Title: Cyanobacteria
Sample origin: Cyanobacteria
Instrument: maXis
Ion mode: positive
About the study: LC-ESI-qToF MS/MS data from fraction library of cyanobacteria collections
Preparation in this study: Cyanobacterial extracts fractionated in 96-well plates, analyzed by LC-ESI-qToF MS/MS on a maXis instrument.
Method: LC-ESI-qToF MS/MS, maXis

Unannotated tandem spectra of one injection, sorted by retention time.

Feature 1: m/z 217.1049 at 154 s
m/z 89.935; 70 | 119.013; 63 | 130.969; 76 | 148.073; 63 | 161.132; 67 | 164.073; 79 | 168.924; 74 | 178.940; 100 | 181.137; 66 | 181.963; 81 | 186.037; 79 | 196.958; 71 | 215.088; 99 | 217.103; 999

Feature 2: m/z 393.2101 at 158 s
m/z 149.023; 310 | 167.033; 170 | 183.914; 95 | 227.087; 80 | 236.929; 97 | 262.909; 90 | 274.068; 84 | 309.171; 102 | 311.168; 88 | 312.167; 84 | 329.158; 99 | 346.956; 82 | 391.215; 99 | 393.211; 999

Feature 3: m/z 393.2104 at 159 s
m/z 149.020; 212 | 167.033; 174 | 168.036; 83 | 258.882; 63 | 279.179; 58 | 289.787; 59 | 294.949; 55 | 311.167; 76 | 316.376; 69 | 326.219; 65 | 352.221; 58 | 373.072; 61 | 378.156; 58 | 393.210; 999

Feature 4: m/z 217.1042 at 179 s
m/z 101.035; 95 | 108.079; 78 | 122.096; 94 | 132.979; 90 | 151.060; 124 | 159.119; 78 | 170.035; 92 | 182.051; 79 | 191.963; 97 | 195.052; 99 | 196.955; 81 | 202.097; 79 | 215.164; 79 | 217.105; 999

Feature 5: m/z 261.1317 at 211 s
m/z 134.028; 83 | 164.052; 77 | 165.089; 69 | 181.089; 72 | 198.197; 76 | 201.057; 72 | 212.861; 63 | 219.091; 66 | 237.068; 67 | 244.177; 69 | 251.885; 69 | 259.109; 100 | 259.277; 111 | 261.131; 999

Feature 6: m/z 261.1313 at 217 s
m/z 141.069; 73 | 144.061; 69 | 150.932; 55 | 175.034; 55 | 179.179; 75 | 179.957; 59 | 197.182; 66 | 211.134; 55 | 240.021; 68 | 249.974; 58 | 255.117; 55 | 259.117; 85 | 259.170; 59 | 261.131; 999

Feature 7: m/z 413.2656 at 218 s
m/z 132.099; 91 | 232.050; 112 | 264.192; 91 | 281.078; 91 | 312.213; 87 | 335.847; 103 | 343.080; 99 | 343.181; 89 | 351.158; 132 | 355.952; 101 | 364.872; 93 | 376.173; 111 | 411.405; 87 | 413.265; 999

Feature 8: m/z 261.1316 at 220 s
m/z 130.083; 64 | 143.069; 58 | 145.121; 63 | 162.925; 63 | 178.913; 62 | 202.092; 58 | 203.123; 95 | 220.930; 59 | 221.131; 67 | 221.958; 63 | 237.098; 71 | 259.106; 125 | 259.278; 62 | 261.131; 999

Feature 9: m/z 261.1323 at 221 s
m/z 112.046; 65 | 114.135; 85 | 117.977; 76 | 147.041; 71 | 152.956; 88 | 181.957; 68 | 197.971; 70 | 218.008; 82 | 229.927; 88 | 243.034; 67 | 252.083; 77 | 258.280; 71 | 259.285; 122 | 261.131; 999

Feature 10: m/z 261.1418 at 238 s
m/z 98.973; 221 | 158.921; 204 | 162.935; 217 | 176.789; 217 | 196.132; 217 | 203.997; 225 | 204.074; 234 | 205.083; 999 | 218.938; 208 | 219.082; 208 | 239.143; 221 | 241.108; 204 | 259.112; 340 | 259.282; 255

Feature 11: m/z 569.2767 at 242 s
m/z 83.922; 68 | 243.140; 60 | 316.139; 63 | 394.981; 68 | 422.209; 71 | 482.202; 71 | 503.484; 63 | 508.255; 102 | 509.252; 125 | 547.720; 83 | 553.238; 86 | 566.338; 100 | 567.264; 77 | 569.274; 999

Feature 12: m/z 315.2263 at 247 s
m/z 109.102; 110 | 155.147; 98 | 162.973; 104 | 214.924; 81 | 239.849; 100 | 256.266; 89 | 260.241; 123 | 266.088; 104 | 272.098; 104 | 277.224; 89 | 295.219; 98 | 313.184; 110 | 313.353; 89 | 315.225; 999

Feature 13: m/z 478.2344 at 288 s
m/z 103.039; 66 | 199.059; 73 | 220.173; 74 | 229.143; 59 | 242.241; 72 | 384.823; 62 | 394.199; 83 | 397.477; 80 | 411.228; 62 | 415.683; 69 | 432.143; 63 | 434.177; 63 | 439.819; 59 | 478.232; 999

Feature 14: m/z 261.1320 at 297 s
m/z 128.952; 119 | 162.971; 98 | 164.979; 105 | 178.904; 84 | 181.070; 88 | 188.045; 88 | 196.015; 107 | 200.144; 72 | 200.927; 82 | 231.051; 82 | 237.030; 102 | 244.964; 72 | 259.116; 74 | 261.128; 999

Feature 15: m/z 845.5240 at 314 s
m/z 145.064; 90 | 176.104; 56 | 294.256; 87 | 371.149; 80 | 439.214; 59 | 565.824; 64 | 620.228; 61 | 717.370; 74 | 721.036; 69 | 778.809; 67 | 784.707; 74 | 804.398; 75 | 841.584; 111 | 845.523; 999

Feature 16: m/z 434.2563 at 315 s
m/z 133.080; 97 | 149.107; 83 | 337.183; 97 | 351.009; 87 | 367.202; 89 | 367.721; 105 | 369.142; 89 | 377.023; 114 | 386.022; 99 | 393.192; 87 | 423.761; 89 | 431.244; 101 | 432.249; 174 | 434.257; 999

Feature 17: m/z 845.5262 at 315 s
m/z 338.255; 61 | 420.220; 54 | 426.268; 63 | 439.155; 49 | 494.265; 51 | 523.221; 52 | 551.257; 55 | 677.437; 51 | 707.912; 50 | 776.417; 60 | 798.088; 63 | 842.575; 59 | 843.408; 52 | 845.519; 999

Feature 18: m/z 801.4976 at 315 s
m/z 245.121; 74 | 265.157; 51 | 279.050; 50 | 331.169; 62 | 409.192; 52 | 456.754; 60 | 489.339; 50 | 655.246; 51 | 662.848; 51 | 677.423; 56 | 705.003; 57 | 741.384; 56 | 770.422; 51 | 801.498; 999

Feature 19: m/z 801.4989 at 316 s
m/z 147.075; 21 | 163.111; 19 | 217.125; 21 | 233.189; 22 | 243.942; 22 | 399.683; 22 | 407.178; 23 | 413.267; 19 | 662.987; 19 | 669.625; 21 | 755.804; 20 | 797.539; 24 | 798.559; 24 | 801.497; 999

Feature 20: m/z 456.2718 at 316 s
m/z 140.140; 102 | 141.069; 102 | 166.091; 109 | 265.164; 120 | 287.150; 116 | 389.204; 106 | 390.214; 125 | 402.353; 134 | 413.273; 131 | 436.162; 109 | 453.250; 116 | 453.739; 111 | 454.286; 215 | 456.268; 999

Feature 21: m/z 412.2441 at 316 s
m/z 145.066; 86 | 165.094; 90 | 177.108; 90 | 214.120; 78 | 277.216; 81 | 281.182; 99 | 331.167; 88 | 387.718; 85 | 409.229; 85 | 409.297; 86 | 409.736; 171 | 410.228; 80 | 410.736; 86 | 412.241; 999

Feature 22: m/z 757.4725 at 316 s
m/z 150.098; 48 | 158.959; 46 | 178.117; 60 | 300.996; 49 | 355.093; 41 | 386.046; 37 | 386.171; 48 | 472.818; 40 | 633.142; 48 | 660.760; 55 | 676.439; 56 | 721.726; 45 | 745.379; 43 | 757.470; 999

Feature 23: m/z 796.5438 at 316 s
m/z 210.894; 197 | 214.907; 177 | 233.188; 218 | 237.068; 189 | 244.084; 247 | 279.909; 214 | 393.295; 189 | 407.183; 169 | 496.241; 189 | 555.190; 169 | 592.864; 201 | 655.404; 185 | 735.851; 201 | 796.546; 999

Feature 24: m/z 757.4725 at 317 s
m/z 131.072; 10 | 147.998; 12 | 216.094; 10 | 307.222; 10 | 346.701; 9 | 659.839; 9 | 670.779; 9 | 676.437; 18 | 709.560; 11 | 753.513; 32 | 754.515; 11 | 754.682; 10 | 755.518; 10 | 757.470; 999

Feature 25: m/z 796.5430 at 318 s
m/z 133.089; 154 | 164.951; 158 | 165.084; 298 | 177.115; 277 | 233.194; 298 | 259.199; 175 | 277.215; 207 | 407.196; 154 | 438.939; 154 | 471.334; 182 | 569.736; 154 | 664.566; 203 | 664.848; 172 | 796.545; 999

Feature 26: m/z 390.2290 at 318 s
m/z 149.022; 122 | 165.088; 105 | 178.120; 65 | 183.081; 58 | 214.129; 67 | 229.191; 57 | 253.194; 65 | 268.147; 77 | 279.161; 66 | 321.127; 57 | 342.157; 61 | 375.221; 61 | 387.722; 66 | 390.230; 999

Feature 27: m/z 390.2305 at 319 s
m/z 149.025; 221 | 175.110; 70 | 202.902; 66 | 210.117; 63 | 211.119; 68 | 270.123; 65 | 316.196; 61 | 349.175; 76 | 350.212; 61 | 356.083; 75 | 367.126; 78 | 386.128; 62 | 387.727; 162 | 390.228; 999

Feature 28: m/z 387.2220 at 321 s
m/z 177.112; 145 | 233.066; 164 | 251.130; 142 | 283.117; 161 | 309.189; 168 | 321.067; 155 | 321.184; 155 | 340.220; 171 | 342.879; 168 | 349.966; 180 | 360.177; 180 | 375.194; 145 | 385.235; 242 | 387.225; 999

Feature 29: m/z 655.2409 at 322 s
m/z 363.266; 100 | 495.241; 109 | 509.200; 115 | 510.219; 97 | 523.200; 181 | 533.222; 87 | 539.237; 129 | 540.223; 132 | 553.209; 227 | 568.228; 126 | 569.228; 126 | 652.462; 88 | 653.213; 117 | 655.240; 999

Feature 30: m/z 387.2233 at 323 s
m/z 152.057; 202 | 170.072; 194 | 183.076; 224 | 227.099; 215 | 233.070; 185 | 237.040; 198 | 262.123; 224 | 271.129; 250 | 278.880; 250 | 303.105; 194 | 335.384; 190 | 371.264; 202 | 385.209; 190 | 387.224; 999

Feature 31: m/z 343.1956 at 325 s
m/z 151.074; 92 | 161.063; 78 | 171.015; 81 | 189.045; 79 | 197.092; 91 | 227.114; 96 | 233.066; 92 | 246.953; 76 | 272.933; 78 | 321.183; 84 | 321.684; 121 | 323.160; 91 | 341.195; 186 | 343.194; 999

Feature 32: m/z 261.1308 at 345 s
m/z 101.947; 60 | 115.943; 60 | 126.953; 59 | 219.050; 56 | 219.097; 85 | 231.039; 68 | 235.935; 66 | 237.951; 62 | 242.169; 56 | 258.261; 72 | 259.169; 70 | 259.215; 59 | 259.282; 236 | 261.131; 999

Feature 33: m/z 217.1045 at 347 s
m/z 139.004; 62 | 146.959; 55 | 150.979; 60 | 155.068; 60 | 163.004; 62 | 165.161; 50 | 171.122; 56 | 175.965; 63 | 177.953; 56 | 180.990; 74 | 199.093; 83 | 206.973; 52 | 215.089; 59 | 217.105; 999

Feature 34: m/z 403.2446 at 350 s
m/z 157.055; 41 | 163.075; 44 | 172.050; 49 | 283.257; 37 | 284.260; 39 | 287.137; 45 | 319.219; 44 | 331.079; 41 | 332.152; 41 | 332.907; 37 | 342.084; 39 | 372.254; 62 | 375.304; 58 | 403.245; 999

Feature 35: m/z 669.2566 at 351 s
m/z 498.223; 36 | 523.196; 60 | 524.206; 52 | 525.214; 33 | 533.218; 25 | 539.225; 46 | 540.235; 23 | 551.229; 42 | 553.209; 45 | 568.229; 172 | 569.237; 54 | 570.232; 25 | 595.211; 30 | 669.255; 999

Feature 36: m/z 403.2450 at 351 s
m/z 128.077; 50 | 184.044; 100 | 185.053; 91 | 206.112; 47 | 224.077; 54 | 275.894; 48 | 291.124; 76 | 308.375; 66 | 322.899; 57 | 331.159; 47 | 335.403; 59 | 391.217; 53 | 401.292; 98 | 403.243; 999

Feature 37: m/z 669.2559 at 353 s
m/z 509.209; 43 | 515.371; 38 | 526.230; 46 | 539.224; 85 | 553.208; 62 | 568.230; 94 | 569.238; 86 | 570.248; 43 | 595.205; 44 | 622.729; 38 | 622.793; 40 | 640.167; 40 | 661.579; 53 | 669.257; 999

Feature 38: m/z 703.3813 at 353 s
m/z 226.950; 86 | 228.914; 57 | 263.242; 50 | 272.151; 41 | 288.924; 61 | 382.340; 51 | 430.906; 41 | 608.939; 48 | 623.350; 44 | 633.718; 45 | 658.894; 46 | 664.808; 49 | 700.430; 73 | 703.378; 999

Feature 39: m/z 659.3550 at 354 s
m/z 198.080; 50 | 231.081; 49 | 243.115; 54 | 250.182; 51 | 363.260; 47 | 464.459; 61 | 493.372; 49 | 537.688; 46 | 598.898; 50 | 644.172; 47 | 650.852; 51 | 656.408; 79 | 657.374; 90 | 659.352; 999

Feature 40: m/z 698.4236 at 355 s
m/z 117.095; 272 | 221.940; 307 | 269.145; 248 | 312.185; 254 | 462.300; 266 | 492.736; 254 | 510.804; 497 | 615.768; 343 | 655.042; 349 | 680.821; 266 | 682.213; 301 | 682.387; 272 | 691.320; 307 | 698.427; 999

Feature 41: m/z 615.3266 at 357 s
m/z 120.090; 41 | 291.218; 43 | 342.687; 40 | 529.934; 40 | 538.218; 42 | 547.725; 43 | 553.235; 43 | 595.333; 49 | 610.359; 40 | 612.364; 44 | 613.236; 62 | 613.333; 54 | 613.364; 93 | 615.325; 999

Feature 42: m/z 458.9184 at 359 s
m/z 123.064; 118 | 132.973; 245 | 183.998; 690 | 185.995; 139 | 186.013; 120 | 219.975; 137 | 255.950; 999 | 256.956; 214 | 257.948; 276 | 272.977; 148 | 274.968; 109 | 287.147; 111 | 422.935; 165 | 458.918; 641

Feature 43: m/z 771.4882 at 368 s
m/z 211.062; 32 | 226.950; 40 | 270.980; 30 | 377.096; 31 | 414.280; 33 | 557.165; 47 | 586.339; 29 | 656.198; 31 | 656.836; 32 | 661.721; 30 | 686.372; 29 | 741.909; 30 | 750.510; 37 | 771.483; 999

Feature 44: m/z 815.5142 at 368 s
m/z 158.970; 40 | 201.100; 44 | 226.946; 45 | 295.041; 40 | 360.899; 37 | 435.227; 39 | 441.297; 37 | 632.851; 37 | 638.596; 38 | 687.436; 57 | 709.247; 45 | 724.851; 45 | 752.431; 38 | 815.509; 999

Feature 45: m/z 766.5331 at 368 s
m/z 147.079; 287 | 155.028; 323 | 220.930; 330 | 247.196; 360 | 291.239; 507 | 362.928; 500 | 377.274; 309 | 621.070; 330 | 622.221; 389 | 691.220; 301 | 736.493; 294 | 747.857; 330 | 750.592; 316 | 766.534; 999

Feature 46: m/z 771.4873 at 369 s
m/z 226.951; 46 | 257.088; 22 | 291.249; 21 | 430.926; 22 | 449.230; 24 | 486.052; 21 | 495.181; 21 | 498.897; 25 | 509.280; 21 | 516.699; 21 | 634.860; 24 | 767.527; 32 | 768.523; 27 | 771.487; 999

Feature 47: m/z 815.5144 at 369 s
m/z 199.098; 37 | 233.116; 36 | 291.235; 41 | 353.212; 39 | 430.932; 39 | 477.159; 37 | 547.716; 34 | 577.238; 36 | 639.170; 39 | 665.408; 46 | 669.310; 36 | 731.516; 35 | 758.750; 38 | 815.511; 999

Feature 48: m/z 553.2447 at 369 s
m/z 262.932; 106 | 451.265; 158 | 452.216; 102 | 465.183; 130 | 465.893; 99 | 486.859; 87 | 514.295; 99 | 519.005; 95 | 525.243; 197 | 526.243; 91 | 526.262; 108 | 551.243; 99 | 551.350; 305 | 553.241; 999

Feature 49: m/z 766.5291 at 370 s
m/z 120.986; 257 | 133.085; 707 | 135.097; 269 | 147.079; 304 | 158.971; 275 | 175.134; 257 | 207.130; 292 | 226.943; 561 | 292.228; 280 | 301.213; 269 | 606.569; 286 | 680.120; 310 | 744.997; 298 | 766.531; 999

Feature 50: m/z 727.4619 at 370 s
m/z 165.094; 16 | 301.137; 32 | 353.223; 22 | 408.199; 19 | 475.110; 17 | 605.207; 16 | 626.683; 20 | 627.366; 18 | 664.843; 17 | 723.513; 20 | 724.512; 21 | 725.469; 29 | 725.532; 17 | 727.458; 999

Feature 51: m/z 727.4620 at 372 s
m/z 155.068; 15 | 209.042; 14 | 211.140; 17 | 287.150; 15 | 295.171; 17 | 375.191; 22 | 396.276; 15 | 400.869; 14 | 425.311; 16 | 631.275; 15 | 657.178; 16 | 724.510; 15 | 725.509; 31 | 727.461; 999

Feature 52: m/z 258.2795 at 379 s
m/z 105.067; 74 | 182.062; 77 | 189.162; 60 | 200.133; 83 | 201.021; 63 | 213.151; 61 | 214.927; 91 | 216.090; 67 | 216.896; 66 | 221.149; 77 | 256.125; 69 | 256.264; 66 | 256.299; 92 | 258.278; 999

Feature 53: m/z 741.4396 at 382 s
m/z 129.985; 91 | 158.968; 101 | 226.943; 99 | 265.974; 112 | 320.182; 101 | 341.200; 91 | 391.193; 93 | 433.886; 99 | 642.807; 93 | 644.721; 91 | 670.210; 110 | 737.503; 131 | 738.603; 120 | 741.436; 999

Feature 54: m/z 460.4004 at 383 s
m/z 199.087; 182 | 199.851; 224 | 227.123; 203 | 246.125; 169 | 256.903; 203 | 269.936; 203 | 282.899; 174 | 322.902; 169 | 368.672; 169 | 371.198; 178 | 416.206; 212 | 457.340; 199 | 458.357; 182 | 460.394; 999

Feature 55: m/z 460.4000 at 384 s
m/z 155.041; 195 | 156.071; 166 | 159.066; 183 | 161.063; 199 | 187.827; 166 | 259.320; 199 | 305.922; 154 | 315.181; 195 | 337.152; 175 | 360.849; 207 | 419.184; 260 | 441.322; 207 | 446.766; 166 | 460.400; 999

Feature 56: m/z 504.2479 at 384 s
m/z 176.033; 413 | 199.103; 428 | 261.099; 360 | 339.284; 368 | 359.209; 458 | 394.941; 360 | 421.222; 383 | 439.213; 398 | 471.796; 376 | 474.875; 368 | 485.336; 533 | 486.349; 398 | 502.375; 608 | 504.247; 999

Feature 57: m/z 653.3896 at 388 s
m/z 133.080; 67 | 331.220; 65 | 380.132; 63 | 423.912; 65 | 567.197; 63 | 568.235; 59 | 581.597; 62 | 617.227; 63 | 624.756; 73 | 638.048; 65 | 646.800; 69 | 649.427; 64 | 651.237; 88 | 653.385; 999

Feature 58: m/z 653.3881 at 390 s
m/z 265.024; 49 | 338.855; 52 | 363.160; 50 | 365.157; 54 | 384.889; 52 | 395.804; 52 | 417.271; 50 | 455.368; 54 | 531.233; 51 | 569.289; 52 | 637.360; 51 | 649.424; 78 | 650.414; 78 | 653.384; 999

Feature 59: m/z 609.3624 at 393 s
m/z 243.084; 60 | 288.919; 76 | 290.163; 67 | 293.212; 61 | 332.232; 62 | 359.264; 60 | 439.861; 65 | 471.806; 62 | 473.926; 60 | 496.436; 63 | 537.276; 66 | 547.195; 65 | 607.390; 75 | 609.359; 999

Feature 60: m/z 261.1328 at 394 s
m/z 126.100; 51 | 149.077; 47 | 180.984; 85 | 185.163; 53 | 205.062; 50 | 221.149; 65 | 227.987; 58 | 258.272; 71 | 259.082; 163 | 259.108; 100 | 259.281; 159 | 261.130; 999

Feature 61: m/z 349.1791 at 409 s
m/z 107.964; 51 | 118.086; 53 | 243.099; 77 | 251.184; 53 | 256.999; 51 | 258.962; 52 | 288.934; 60 | 289.086; 58 | 289.123; 56 | 294.204; 51 | 330.261; 63 | 346.990; 59 | 347.249; 64 | 349.178; 999

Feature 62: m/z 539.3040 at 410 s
m/z 419.213; 62 | 421.200; 136 | 421.244; 83 | 435.254; 123 | 436.257; 81 | 459.019; 62 | 481.250; 74 | 493.265; 70 | 498.487; 107 | 507.272; 129 | 510.219; 65 | 536.327; 125 | 537.329; 135 | 539.300; 999

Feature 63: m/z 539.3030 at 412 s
m/z 371.237; 85 | 421.201; 84 | 421.238; 119 | 434.252; 80 | 435.252; 99 | 436.257; 100 | 453.255; 78 | 463.288; 93 | 489.489; 89 | 498.497; 83 | 507.269; 180 | 537.253; 79 | 537.333; 99 | 539.301; 999

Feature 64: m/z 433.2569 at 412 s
m/z 158.958; 166 | 223.047; 79 | 226.954; 113 | 294.686; 93 | 311.303; 74 | 353.260; 96 | 363.941; 68 | 416.272; 83 | 430.430; 85 | 431.275; 77 | 431.388; 62 | 433.256; 999

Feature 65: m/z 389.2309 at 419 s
m/z 130.057; 63 | 149.022; 99 | 150.026; 60 | 153.087; 65 | 178.901; 55 | 228.026; 71 | 281.248; 56 | 286.954; 68 | 309.220; 57 | 325.331; 56 | 327.233; 59 | 386.288; 57 | 387.172; 78 | 389.228; 999

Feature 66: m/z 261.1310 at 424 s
m/z 129.057; 54 | 130.006; 74 | 130.083; 63 | 160.085; 57 | 162.956; 61 | 179.075; 67 | 185.082; 60 | 219.106; 61 | 222.997; 54 | 258.274; 60 | 259.079; 67 | 259.115; 64 | 259.161; 52 | 261.132; 999

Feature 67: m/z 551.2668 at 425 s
m/z 237.092; 20 | 311.268; 21 | 397.244; 23 | 417.199; 20 | 421.203; 23 | 435.194; 20 | 453.819; 21 | 462.241; 35 | 508.988; 22 | 523.269; 29 | 524.276; 31 | 533.260; 42 | 534.262; 39 | 551.265; 999

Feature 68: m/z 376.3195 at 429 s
m/z 163.113; 78 | 166.080; 81 | 204.080; 78 | 204.965; 73 | 216.896; 76 | 220.936; 73 | 251.951; 73 | 277.151; 75 | 302.008; 86 | 302.852; 89 | 331.901; 75 | 341.182; 82 | 374.265; 154 | 376.317; 999

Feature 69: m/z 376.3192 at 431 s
m/z 105.073; 81 | 120.079; 77 | 220.939; 91 | 226.952; 76 | 229.158; 76 | 241.006; 81 | 267.098; 103 | 295.198; 103 | 301.137; 72 | 323.388; 91 | 324.255; 77 | 337.192; 98 | 374.265; 210 | 376.319; 999

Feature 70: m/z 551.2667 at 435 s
m/z 220.933; 46 | 289.171; 46 | 356.910; 50 | 373.934; 47 | 394.203; 47 | 410.180; 47 | 450.210; 45 | 461.225; 66 | 474.256; 56 | 493.268; 73 | 506.983; 45 | 533.253; 66 | 540.257; 46 | 551.267; 999

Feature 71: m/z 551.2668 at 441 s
m/z 242.185; 21 | 331.220; 25 | 449.199; 37 | 450.190; 25 | 451.249; 20 | 461.235; 55 | 463.214; 61 | 464.217; 39 | 478.225; 23 | 481.278; 31 | 493.256; 34 | 505.260; 20 | 523.271; 32 | 551.264; 999

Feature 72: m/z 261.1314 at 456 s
m/z 161.066; 83 | 175.898; 66 | 177.913; 61 | 179.963; 75 | 192.934; 67 | 219.105; 88 | 221.113; 99 | 227.145; 73 | 240.932; 66 | 242.879; 64 | 259.080; 121 | 259.108; 96 | 259.285; 137 | 261.131; 999

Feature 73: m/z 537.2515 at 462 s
m/z 194.941; 66 | 251.121; 69 | 408.218; 73 | 435.175; 83 | 435.217; 120 | 436.216; 97 | 449.796; 71 | 481.252; 81 | 498.189; 68 | 504.709; 77 | 509.260; 139 | 510.250; 141 | 535.323; 117 | 537.249; 999

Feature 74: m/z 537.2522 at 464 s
m/z 158.959; 53 | 290.824; 49 | 409.244; 86 | 421.212; 53 | 435.198; 54 | 436.224; 83 | 437.243; 64 | 449.194; 100 | 474.949; 48 | 482.295; 49 | 509.255; 174 | 510.253; 68 | 535.322; 169 | 537.249; 999

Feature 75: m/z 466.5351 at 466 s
m/z 127.144; 67 | 179.000; 80 | 225.008; 74 | 268.134; 88 | 284.183; 71 | 309.932; 82 | 433.158; 75 | 461.744; 79 | 462.283; 67 | 463.283; 90 | 463.316; 127 | 464.293; 74 | 464.344; 88 | 466.534; 999

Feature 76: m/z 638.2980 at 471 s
m/z 446.255; 77 | 465.221; 75 | 475.213; 79 | 476.280; 102 | 487.209; 85 | 501.226; 190 | 520.271; 97 | 530.254; 163 | 546.256; 83 | 547.254; 137 | 620.283; 999 | 621.286; 284 | 622.295; 92 | 638.296; 804

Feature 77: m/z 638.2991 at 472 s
m/z 487.212; 161 | 488.225; 119 | 501.227; 173 | 502.225; 135 | 503.239; 152 | 528.241; 119 | 546.250; 262 | 547.246; 284 | 548.237; 148 | 620.285; 938 | 621.288; 593 | 622.288; 310 | 635.392; 124 | 638.300; 999

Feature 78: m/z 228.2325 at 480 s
m/z 61.990; 47 | 111.115; 46 | 122.057; 69 | 128.986; 53 | 141.957; 45 | 141.990; 52 | 145.929; 130 | 160.087; 50 | 165.156; 46 | 170.082; 52 | 185.117; 54 | 186.959; 64 | 210.221; 87 | 228.232; 999

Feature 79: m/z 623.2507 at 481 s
m/z 352.893; 129 | 477.226; 237 | 478.231; 157 | 491.206; 340 | 492.212; 154 | 493.253; 129 | 503.208; 165 | 520.249; 89 | 536.236; 400 | 537.238; 310 | 563.221; 153 | 579.263; 153 | 620.413; 114 | 623.248; 999

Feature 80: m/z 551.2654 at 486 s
m/z 345.238; 51 | 421.228; 53 | 460.228; 126 | 461.227; 70 | 463.225; 67 | 476.211; 91 | 477.211; 57 | 494.263; 55 | 509.980; 52 | 523.264; 77 | 533.255; 115 | 534.311; 52 | 549.249; 170 | 551.263; 999

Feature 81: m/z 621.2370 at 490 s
m/z 226.952; 179 | 250.188; 92 | 472.223; 218 | 474.234; 282 | 475.246; 174 | 487.211; 131 | 498.201; 128 | 499.200; 226 | 500.211; 138 | 534.224; 124 | 535.232; 133 | 536.231; 133 | 619.215; 509 | 621.233; 999

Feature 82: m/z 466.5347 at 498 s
m/z 130.846; 64 | 178.032; 95 | 242.116; 87 | 271.321; 72 | 312.199; 61 | 319.190; 85 | 408.206; 71 | 422.319; 61 | 443.264; 77 | 463.288; 77 | 463.778; 105 | 464.210; 80 | 464.366; 93 | 466.531; 999

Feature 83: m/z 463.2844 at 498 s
m/z 169.125; 242 | 234.994; 279 | 354.859; 230 | 367.961; 341 | 418.251; 230 | 460.290; 236 | 460.781; 316 | 461.153; 298 | 461.286; 279 | 463.285; 999

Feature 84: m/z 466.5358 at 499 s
m/z 122.063; 65 | 194.106; 75 | 253.223; 73 | 259.052; 58 | 267.144; 65 | 354.185; 62 | 401.204; 68 | 424.884; 75 | 428.927; 58 | 430.709; 67 | 445.132; 88 | 463.301; 63 | 463.780; 82 | 466.531; 999

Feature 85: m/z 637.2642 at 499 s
m/z 242.923; 93 | 287.127; 95 | 430.908; 98 | 477.228; 176 | 478.225; 102 | 491.206; 184 | 492.212; 126 | 502.226; 146 | 536.239; 328 | 537.243; 272 | 538.255; 125 | 563.225; 132 | 564.229; 116 | 637.266; 999

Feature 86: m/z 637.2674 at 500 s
m/z 226.954; 21 | 362.919; 19 | 477.227; 49 | 487.215; 19 | 491.207; 146 | 492.215; 52 | 501.214; 23 | 502.236; 39 | 536.242; 155 | 537.247; 55 | 538.249; 37 | 563.230; 65 | 565.231; 19 | 637.267; 999

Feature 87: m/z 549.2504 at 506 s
m/z 121.063; 75 | 393.247; 96 | 414.155; 100 | 424.174; 86 | 436.232; 86 | 447.894; 82 | 462.218; 74 | 475.222; 107 | 477.238; 84 | 515.474; 74 | 521.256; 140 | 522.255; 124 | 547.183; 74 | 549.248; 999

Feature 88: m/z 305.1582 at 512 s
m/z 117.052; 57 | 129.987; 64 | 135.979; 77 | 149.017; 67 | 156.888; 64 | 217.154; 56 | 237.859; 63 | 238.910; 60 | 255.012; 49 | 302.157; 60 | 303.064; 81 | 303.105; 90 | 303.144; 77 | 305.155; 999

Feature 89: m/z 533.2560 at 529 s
m/z 243.118; 56 | 431.221; 88 | 436.235; 77 | 445.245; 68 | 447.218; 56 | 461.268; 66 | 474.241; 126 | 475.244; 71 | 490.234; 92 | 505.252; 71 | 507.188; 73 | 507.280; 71 | 508.273; 61 | 533.255; 999

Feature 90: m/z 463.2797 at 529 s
m/z 192.984; 523 | 214.247; 500 | 242.283; 999 | 248.042; 476 | 261.076; 583 | 362.932; 512 | 395.242; 488 | 403.255; 476 | 416.653; 547 | 430.292; 523 | 430.902; 464 | 452.776; 535 | 460.305; 535 | 460.805; 512

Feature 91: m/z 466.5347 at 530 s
m/z 158.961; 43 | 214.245; 44 | 226.949; 44 | 242.282; 40 | 270.312; 46 | 348.262; 41 | 355.201; 53 | 430.924; 44 | 447.284; 47 | 463.177; 44 | 463.348; 60 | 463.776; 103 | 464.304; 59 | 466.533; 999
